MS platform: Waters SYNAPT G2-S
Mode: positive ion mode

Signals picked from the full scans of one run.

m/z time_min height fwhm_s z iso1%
143.9967 4.26 2.6e2 27 - -
336.8628 4.26 2.5e2 98 - -
275.1089 4.26 2.3e2 34 - -
220.1788 4.26 2.1e2 25 - -
150.9577 4.26 2.0e2 12 - -
219.9494 4.26 2.0e2 13 - -
241.9166 4.26 1.3e2 19 - -
234.9328 4.29 4.4e2 25 - -
194.9398 4.29 2.7e2 19 - -
282.8805 4.29 2.4e2 29 - -
189.9616 4.29 2.3e2 45 - -
224.9591 4.29 2.3e2 14 - -
89.0708 4.29 1.8e2 23 - -
252.9393 4.29 1.7e2 19 - -
176.9719 4.32 5.5e2 19 - -
267.9001 4.32 5.3e2 40 - -
150.0141 4.32 4.6e2 30 - -
177.9798 4.32 3.6e2 34 - -
160.9732 4.32 3.4e2 27 - -
303.1408 4.32 3.2e2 23 - -
190.9626 4.32 2.4e2 17 - -
159.0997 4.32 2.3e2 30 - -
128.0199 4.32 2.1e2 23 - -
242.8931 4.32 1.8e2 19 - -
114.0914 4.36 4.2e2 49 - -
162.0995 4.36 2.8e2 60 - -
293.8480 4.36 2.8e2 19 - -
114.9586 4.36 2.6e2 23 - -
135.9698 4.36 2.3e2 79 - -
274.8621 4.36 2.2e2 15 - -
210.9514 4.36 2.1e2 23 - -
227.9554 4.36 1.8e2 19 - -
218.9290 4.36 1.6e2 19 - -
149.9624 4.36 1.5e2 28 - -
172.9766 4.36 1.4e2 17 - -
158.0962 4.39 1.0e3 47 - -
213.9221 4.39 7.2e2 60 - -
138.9861 4.39 2.7e2 70 - -
187.9195 4.39 2.7e2 17 - -
277.8673 4.39 2.4e2 23 - -
144.0805 4.39 2.3e2 30 - -
239.8881 4.39 2.1e2 43 - -
277.0951 4.39 2.0e2 19 - -
319.0859 4.39 1.8e2 15 - -
327.0681 4.39 1.6e2 21 - -
258.1475 4.44 4.1e2 29 - -
191.9342 4.44 3.2e2 15 - -
259.8861 4.44 2.9e2 34 - -
131.9520 4.44 2.1e2 30 - -
119.0837 4.44 2.1e2 9 - -
167.9512 4.44 1.6e2 17 - -
233.0783 4.44 1.4e2 9 - -
174.9847 4.47 8.8e2 260 - -
246.9360 4.47 4.0e2 45 - -
121.9705 4.47 3.3e2 19 - -
186.9248 4.47 3.0e2 17 - -
193.1299 4.47 2.1e2 36 - -
270.8894 4.47 2.1e2 17 - -
259.9628 4.47 1.9e2 27 - -
121.0396 4.47 1.9e2 34 - -
223.9880 4.47 1.6e2 22 - -
309.9372 4.47 1.4e2 10 - -
102.0130 4.51 1.5e3 85 - -
166.9584 4.51 6.0e2 26 - -
215.0888 4.51 2.6e2 27 - -
236.0261 4.51 2.5e2 32 - -
130.1589 4.54 9.5e2 58 - -
231.1201 4.54 8.0e2 15 - -
96.9608 4.54 7.2e2 56 - -
126.9712 4.54 3.8e2 43 - -
111.0919 4.54 3.1e2 102 - -
319.1336 4.54 2.9e2 15 - -
277.8585 4.54 2.7e2 17 - -
158.9724 4.54 2.5e2 24 - -
232.9430 4.54 2.3e2 12 - -
293.1087 4.54 2.1e2 47 - -
130.0638 4.54 1.8e2 21 - -
125.9718 4.54 1.5e2 17 - -
283.1747 4.58 9.6e2 12 - -
199.1799 4.58 5.4e2 104 - -
144.9832 4.58 3.7e2 19 - -
154.9415 4.58 3.4e2 23 - -
293.8559 4.58 2.9e2 16 - -
156.9820 4.58 2.8e2 38 - -
254.8906 4.58 2.6e2 17 - -
194.9357 4.58 2.5e2 32 - -
132.1018 4.58 2.4e2 68 - -
193.9073 4.58 2.0e2 23 - -
160.9171 4.58 1.8e2 17 - -
341.8436 4.58 1.7e2 16 - -
321.1303 4.61 1.3e3 10 - -
117.9601 4.61 4.4e2 14 - -
162.9981 4.61 3.4e2 19 - -
235.1684 4.61 2.9e2 70 - -
140.9898 4.61 1.7e2 21 - -
286.9183 4.61 1.6e2 15 - -
256.8536 4.61 1.6e2 19 - -
365.1773 4.64 1.0e3 13 - -
172.9542 4.64 7.3e2 10 - -
98.9842 4.64 4.3e2 192 - -
203.9375 4.64 4.3e2 85 - -
167.9763 4.64 3.4e2 43 - -
313.9020 4.64 3.1e2 64 - -
270.8853 4.64 2.9e2 26 - -
347.1688 4.64 2.5e2 11 - -
277.8629 4.64 2.5e2 34 - -
217.9576 4.68 3.7e2 45 - -
260.8872 4.68 3.3e2 13 - -
141.0711 4.68 3.1e2 87 - -
388.2533 4.68 2.8e2 11 - -
247.8918 4.68 2.6e2 21 - -
256.8894 4.68 2.2e2 24 - -
274.9007 4.68 2.1e2 17 - -
125.1074 4.68 1.9e2 40 - -
257.8542 4.68 1.6e2 21 - -
180.9906 4.68 1.6e2 15 - -
201.1092 4.71 4.2e2 19 - -
120.0113 4.71 3.5e2 68 - -
253.8802 4.71 2.9e2 45 - -
147.9625 4.71 2.8e2 19 - -
336.8660 4.71 2.6e2 17 - -
296.8430 4.71 2.4e2 17 - -
272.8779 4.71 2.4e2 62 - -
176.9806 4.71 2.2e2 13 - -
331.9154 4.71 1.9e2 11 - -
74.9371 4.71 1.6e2 29 - -
259.8573 4.71 1.6e2 17 - -
185.1130 4.71 1.6e2 11 - -
195.0873 4.76 8.2e2 19 - -
249.9391 4.76 3.5e2 139 - -
213.9676 4.76 3.2e2 38 - -
165.9824 4.76 3.1e2 45 - -
173.0004 4.76 2.6e2 45 - -
233.0767 4.76 2.5e2 17 - -
254.8684 4.76 2.4e2 11 - -
193.0835 4.76 2.4e2 24 - -
199.9276 4.76 2.0e2 47 - -
161.9700 4.76 2.0e2 81 - -
277.8980 4.76 1.9e2 30 - -
185.9227 4.79 6.0e2 21 - -
281.0988 4.79 5.3e2 102 - -
287.8885 4.79 4.9e2 62 - -
117.9349 4.79 2.9e2 45 - -
140.9935 4.79 2.9e2 79 - -
256.2631 4.79 2.7e2 14 - -
191.0672 4.79 2.6e2 21 - -
231.1170 4.79 2.6e2 16 - -
224.1276 4.79 2.5e2 23 - -
263.8706 4.83 4.1e2 13 - -
190.9488 4.83 2.6e2 10 - -
317.2093 4.83 2.4e2 15 - -
55.9342 4.83 2.1e2 25 - -
223.9062 4.83 1.9e2 27 - -
213.1660 4.83 1.4e2 34 - -
198.0003 4.86 1.6e3 279 - -
186.9239 4.86 2.8e2 23 - -
259.1152 4.86 2.5e2 30 - -
393.2199 4.86 2.4e2 19 - -
186.1851 4.86 2.2e2 12 - -
225.1103 4.86 2.2e2 38 - -
241.1744 4.86 2.1e2 17 - -
169.9776 4.86 2.0e2 40 - -
143.9967 4.86 2.0e2 34 - -
223.0939 4.86 1.8e2 23 - -
154.9319 4.86 1.7e2 19 - -
119.0889 4.90 4.6e2 69 - -
212.9645 4.90 2.7e2 34 - -
248.9315 4.90 2.6e2 21 - -
318.0520 4.90 2.4e2 38 - -
130.0653 4.90 2.1e2 26 - -
120.0811 4.90 1.8e2 19 - -
289.1252 4.90 1.8e2 17 - -
252.9414 4.90 1.7e2 25 - -
365.1563 4.93 2.0e3 8 - -
327.2006 4.93 1.9e3 8 - -
372.2582 4.93 1.0e3 6 - -
297.0863 4.93 2.2e2 62 - -
181.0108 4.93 2.1e2 12 - -
174.1855 4.93 1.9e2 17 - -
409.2025 4.96 1.3e3 10 - -
213.1094 4.96 8.8e2 12 - -
432.2784 4.96 5.0e2 8 - -
117.9592 4.96 4.9e2 58 - -
391.1925 4.96 4.8e2 8 - -
275.1462 4.96 4.7e2 12 - -
135.9454 4.96 3.5e2 43 - -
167.9511 4.96 2.8e2 32 - -
263.8649 4.96 2.6e2 38 - -
235.8695 4.96 2.3e2 23 - -
210.9491 5.00 3.9e2 17 - -
178.1305 5.00 3.9e2 12 - -
425.1776 5.00 3.7e2 15 - -
284.8912 5.00 3.6e2 24 - -
249.0405 5.00 2.6e2 16 - -
270.8887 5.00 2.4e2 30 - -
201.9403 5.00 2.3e2 15 - -
203.9032 5.00 1.9e2 13 - -
111.9843 5.00 1.8e2 34 - -
155.1254 5.03 6.4e2 29 - -
130.9778 5.03 3.3e2 102 - -
